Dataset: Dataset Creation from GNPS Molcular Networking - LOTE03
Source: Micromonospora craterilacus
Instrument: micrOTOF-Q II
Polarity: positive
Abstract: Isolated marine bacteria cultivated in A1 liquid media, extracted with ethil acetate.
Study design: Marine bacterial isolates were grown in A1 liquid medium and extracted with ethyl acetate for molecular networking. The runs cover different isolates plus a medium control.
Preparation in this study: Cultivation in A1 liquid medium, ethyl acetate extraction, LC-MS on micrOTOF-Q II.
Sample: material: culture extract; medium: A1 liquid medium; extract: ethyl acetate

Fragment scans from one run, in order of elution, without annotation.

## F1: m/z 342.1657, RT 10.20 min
342.1617:533 284.1268:219 283.1245:999 282.1163:244 281.1077:234 269.1067:89 268.1011:141 257.1038:31 256.0992:144 255.0943:60

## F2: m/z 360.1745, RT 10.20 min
343.1668:269 342.1649:777 284.1282:114 283.1251:496 282.1163:123 158.0656:252 145.0861:122 144.0848:999 130.0667:318 115.0552:117

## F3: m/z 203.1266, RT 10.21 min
144.0793:714 143.0826:224 118.0737:275 117.0651:523 116.0549:541 115.0639:154 105.0744:294 103.0517:663 91.0506:999 89.0377:303

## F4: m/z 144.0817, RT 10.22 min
144.0856:232 126.0436:464 117.0834:239 115.0493:232 113.0317:999 112.0197:612 109.9826:387 105.0598:218 97.0057:183 93.0568:310

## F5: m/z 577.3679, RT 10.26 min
577.3695:999 575.2329:32 520.3502:44 519.3340:212 518.3316:528 506.3238:30 500.3110:27 342.1577:130 331.1186:45 283.1306:45

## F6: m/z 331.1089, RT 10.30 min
331.1115:999 158.0632:41 143.0734:16 131.0842:9 130.0696:150 117.0609:17 116.0507:9 106.0739:14 105.0659:19 103.0543:14

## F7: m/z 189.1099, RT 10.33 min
145.0842:138 144.0909:346 128.0621:140 118.0824:160 117.0649:527 116.0563:468 115.0545:999 109.1071:160 92.0571:149 91.0481:355

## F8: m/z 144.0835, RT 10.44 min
144.0859:109 128.0821:122 117.0687:481 116.0620:453 115.0527:999 103.0611:331 98.0214:134 91.0536:390 90.0424:222 89.0365:347

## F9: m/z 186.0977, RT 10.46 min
186.0971:66 144.0802:231 142.0596:65 139.0485:68 118.0627:72 117.0583:450 116.0589:312 115.0551:999 91.0541:99 89.0294:56

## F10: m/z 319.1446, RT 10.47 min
319.1477:992 317.1768:219 258.0941:89 159.0721:169 158.0700:153 144.0822:343 130.0657:999 129.0542:104 117.0755:152 116.1073:281

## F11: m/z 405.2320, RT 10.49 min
204.1289:187 203.1266:474 186.0963:208 161.1096:158 155.0619:159 145.0867:942 144.0905:999 143.0745:426 117.0697:515 115.0539:132

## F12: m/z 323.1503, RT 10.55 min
321.0898:704 307.1117:999 306.1160:615 294.1286:525 287.1337:487 279.1101:512 124.0453:615 120.0388:500 115.0512:858 111.0863:461
